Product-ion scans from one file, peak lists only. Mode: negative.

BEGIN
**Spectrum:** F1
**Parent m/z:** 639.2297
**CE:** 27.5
Ion m/z,Relative [%]
59.013,44
136.016,39
151.039,100
203.034,32
218.058,39
233.081,43
355.121,7
385.129,26
417.156,91
418.158,11
END

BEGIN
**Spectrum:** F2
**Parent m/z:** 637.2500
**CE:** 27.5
Ion m/z,Relative [%]
59.012,32
71.013,43
73.028,17
89.023,42
99.008,19
101.023,28
149.045,21
343.155,40
505.208,24
637.250,100
END

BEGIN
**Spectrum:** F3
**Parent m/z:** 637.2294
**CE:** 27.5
Ion m/z,Relative [%]
57.033,17
119.049,15
125.023,100
137.023,9
145.028,25
161.023,44
163.039,45
169.013,6
287.056,7
349.166,9
END

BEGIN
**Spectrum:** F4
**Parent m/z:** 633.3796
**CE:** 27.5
Ion m/z,Relative [%]
117.033,24
119.049,4
145.029,100
146.032,4
163.039,3
633.379,71
END

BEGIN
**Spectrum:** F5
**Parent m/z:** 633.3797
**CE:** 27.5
Ion m/z,Relative [%]
117.033,22
119.049,4
145.029,100
146.032,4
163.039,3
633.379,67
END

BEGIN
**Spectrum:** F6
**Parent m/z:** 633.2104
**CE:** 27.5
Ion m/z,Relative [%]
149.060,8
167.071,16
171.044,24
193.050,14
271.097,14
297.113,65
298.116,12
471.348,85
491.147,19
633.210,100
END

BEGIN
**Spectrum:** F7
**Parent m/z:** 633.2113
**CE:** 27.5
Ion m/z,Relative [%]
57.033,8
79.018,10
149.060,13
167.071,10
171.044,5
193.050,18
253.123,18
297.113,100
298.117,9
633.211,71
END

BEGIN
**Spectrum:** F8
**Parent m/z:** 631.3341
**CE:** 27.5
Ion m/z,Relative [%]
59.013,32
71.013,31
89.023,53
99.008,15
101.023,24
149.045,47
201.113,100
211.133,88
253.093,18
317.030,17
END

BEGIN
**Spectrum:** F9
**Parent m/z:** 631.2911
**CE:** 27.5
Ion m/z,Relative [%]
79.017,5
145.029,10
149.060,6
193.050,9
253.123,9
297.113,100
298.117,12
301.144,26
317.030,8
587.374,5
END

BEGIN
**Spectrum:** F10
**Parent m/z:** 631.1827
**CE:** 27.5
Ion m/z,Relative [%]
57.033,14
105.033,7
125.023,100
137.024,9
151.003,5
161.024,42
269.045,8
287.056,14
305.067,5
317.030,22
END

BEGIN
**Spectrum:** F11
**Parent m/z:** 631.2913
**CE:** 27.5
Ion m/z,Relative [%]
57.033,4
79.018,3
149.060,5
167.070,2
193.050,8
253.123,11
297.113,100
298.117,10
301.144,9
317.030,4
END

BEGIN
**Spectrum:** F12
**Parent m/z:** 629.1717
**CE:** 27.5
Ion m/z,Relative [%]
119.049,65
123.044,73
125.023,89
137.023,75
151.039,59
167.034,100
179.034,85
209.045,97
301.072,69
509.129,64
END

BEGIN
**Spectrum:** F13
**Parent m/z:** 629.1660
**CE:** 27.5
Ion m/z,Relative [%]
57.033,15
105.033,5
125.023,100
137.023,7
161.023,44
209.118,5
287.055,6
311.092,5
323.092,6
341.102,6
END

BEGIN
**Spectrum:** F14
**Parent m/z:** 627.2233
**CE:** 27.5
Ion m/z,Relative [%]
99.044,19
113.023,6
113.060,7
139.039,6
139.075,5
141.055,54
183.065,100
184.069,4
197.118,12
211.133,12
END

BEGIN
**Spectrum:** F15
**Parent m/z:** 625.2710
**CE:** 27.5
Ion m/z,Relative [%]
59.012,26
71.012,18
89.023,15
101.023,12
165.127,10
183.138,79
227.128,11
316.022,15
317.030,12
625.271,100
END

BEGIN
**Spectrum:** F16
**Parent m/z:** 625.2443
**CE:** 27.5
Ion m/z,Relative [%]
55.018,9
141.055,20
167.071,8
183.066,22
255.102,8
383.165,28
451.155,10
593.218,100
594.221,19
625.245,33
END

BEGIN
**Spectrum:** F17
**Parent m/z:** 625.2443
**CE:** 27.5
Ion m/z,Relative [%]
55.018,9
59.012,8
139.039,8
141.055,20
183.066,20
383.166,25
388.257,11
451.155,9
593.218,100
594.221,22
END

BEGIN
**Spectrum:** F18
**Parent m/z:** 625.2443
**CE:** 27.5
Ion m/z,Relative [%]
55.018,11
141.055,24
167.071,13
183.065,27
197.118,17
209.118,23
383.166,37
593.218,100
594.220,23
625.244,28
END

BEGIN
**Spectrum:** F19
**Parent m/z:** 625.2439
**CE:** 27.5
Ion m/z,Relative [%]
99.080,13
137.060,13
167.070,100
183.066,10
255.102,19
297.113,13
337.108,38
383.165,11
593.217,48
594.221,10
END

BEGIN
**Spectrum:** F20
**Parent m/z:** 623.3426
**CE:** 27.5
Ion m/z,Relative [%]
59.012,21
71.013,25
87.007,12
101.023,15
235.082,17
359.260,14
369.243,18
387.254,72
405.264,55
623.343,100
END

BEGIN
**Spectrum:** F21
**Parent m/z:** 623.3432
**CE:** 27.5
Ion m/z,Relative [%]
59.012,20
71.012,25
89.023,11
101.023,16
235.082,15
359.259,11
369.243,17
387.254,65
405.264,53
623.343,100
END

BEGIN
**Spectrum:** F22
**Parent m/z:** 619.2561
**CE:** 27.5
Ion m/z,Relative [%]
416.161,13
459.183,100
460.185,16
473.199,14
474.204,8
518.196,38
519.198,9
533.219,70
534.221,16
619.255,58
END

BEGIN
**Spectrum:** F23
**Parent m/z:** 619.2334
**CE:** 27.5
Ion m/z,Relative [%]
57.033,4
79.018,2
99.080,33
149.060,2
152.046,3
167.071,100
168.074,6
297.114,2
451.155,12
619.233,47
END

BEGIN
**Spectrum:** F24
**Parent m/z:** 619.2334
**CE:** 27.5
Ion m/z,Relative [%]
57.033,3
79.018,3
99.080,26
149.060,4
152.047,3
167.070,100
168.074,5
193.050,7
619.233,51
END

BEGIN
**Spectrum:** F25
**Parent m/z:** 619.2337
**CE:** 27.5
Ion m/z,Relative [%]
57.033,5
79.018,10
149.060,11
167.071,7
171.044,4
193.050,16
253.123,12
297.113,100
298.116,9
619.234,40
END

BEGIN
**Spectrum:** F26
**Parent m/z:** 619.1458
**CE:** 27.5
Ion m/z,Relative [%]
125.023,64
126.027,3
137.023,5
151.039,4
161.023,6
169.013,100
170.017,5
193.013,3
287.092,5
467.135,5
END

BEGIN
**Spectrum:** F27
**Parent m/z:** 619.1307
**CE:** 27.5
Ion m/z,Relative [%]
123.008,3
125.023,60
137.023,3
161.024,5
167.034,5
169.013,100
305.066,9
331.070,4
457.078,12
619.129,13
END

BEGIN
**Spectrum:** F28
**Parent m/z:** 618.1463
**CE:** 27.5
Ion m/z,Relative [%]
61.987,3
125.023,61
137.024,3
161.024,4
169.013,100
170.017,4
305.067,5
385.130,4
403.140,9
555.149,6
END

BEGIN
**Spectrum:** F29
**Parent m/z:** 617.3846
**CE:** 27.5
Ion m/z,Relative [%]
117.034,28
119.049,7
145.029,100
146.032,4
617.385,98
END

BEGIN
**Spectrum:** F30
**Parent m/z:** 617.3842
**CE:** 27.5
Ion m/z,Relative [%]
117.033,30
119.049,8
145.029,100
146.032,4
163.040,3
167.070,5
168.074,4
617.384,94
END

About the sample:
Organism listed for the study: Morella rubra
MS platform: Q Exactive
Study: Reference metabolome of Morella rubra, several tissues, redundant spectra removed
